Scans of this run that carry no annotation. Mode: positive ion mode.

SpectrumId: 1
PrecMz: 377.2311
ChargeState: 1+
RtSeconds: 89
mz_values: [377.2316,81.1027,81.1069,81.0961,258.1694,86.0691]
intensity_values: [100.00,14.77,13.13,13.05,6.41,6.15]

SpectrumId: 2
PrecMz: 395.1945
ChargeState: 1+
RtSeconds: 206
mz_values: [395.1957,309.1601,379.3565,389.9019,183.7787,230.1170,68.0111,119.9424]
intensity_values: [100.00,11.61,6.91,6.49,6.01,5.60,5.46,5.18]

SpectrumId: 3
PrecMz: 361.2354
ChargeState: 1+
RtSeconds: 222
mz_values: [361.2353,300.2291,79.9490,328.6570,333.1571,277.1891,183.0225,56.0086,74.9451]
intensity_values: [100.00,7.75,7.39,7.14,6.38,6.31,6.30,6.29,6.24]

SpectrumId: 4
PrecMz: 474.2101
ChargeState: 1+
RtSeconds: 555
mz_values: [405.1631,428.1791,387.1520,423.1738,351.1291,410.1680,277.0065,451.1934,433.1841,369.1471,392.1578,258.9959,446.1885,263.9991]
intensity_values: [100.00,24.32,14.28,13.53,8.65,5.98,5.61,4.01,2.41,2.24,1.98,1.81,1.22,1.06]

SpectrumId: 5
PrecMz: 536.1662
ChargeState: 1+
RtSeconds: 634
mz_values: [299.0625,167.0558,91.0577,149.0457,281.0532,344.9787,239.0964,415.0386,114.0739,283.0314,225.0445,359.0304,73.0474,63.9657,128.0527,178.9414,80.9882]
intensity_values: [100.00,48.85,38.62,16.96,15.86,14.28,12.50,11.33,8.17,7.09,7.07,6.23,5.94,4.05,3.86,3.82,3.67]

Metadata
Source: Cyanobacteria
Mass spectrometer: Q Exactive
Preparation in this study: Crude extract and SPE fractions of cyanobacterium; C18 Kinetex 100 x 2.1 mm 1.6 um column; Q Exactive positive mode data-dependent MS2 with varying top-N; 5 uL injection.
Sample: method: Q Exactive positive, data-dependent top 16
Study: Cyanobacteria 2286 metabolomics on Q Exactive
Keywords: Cyanobacteria
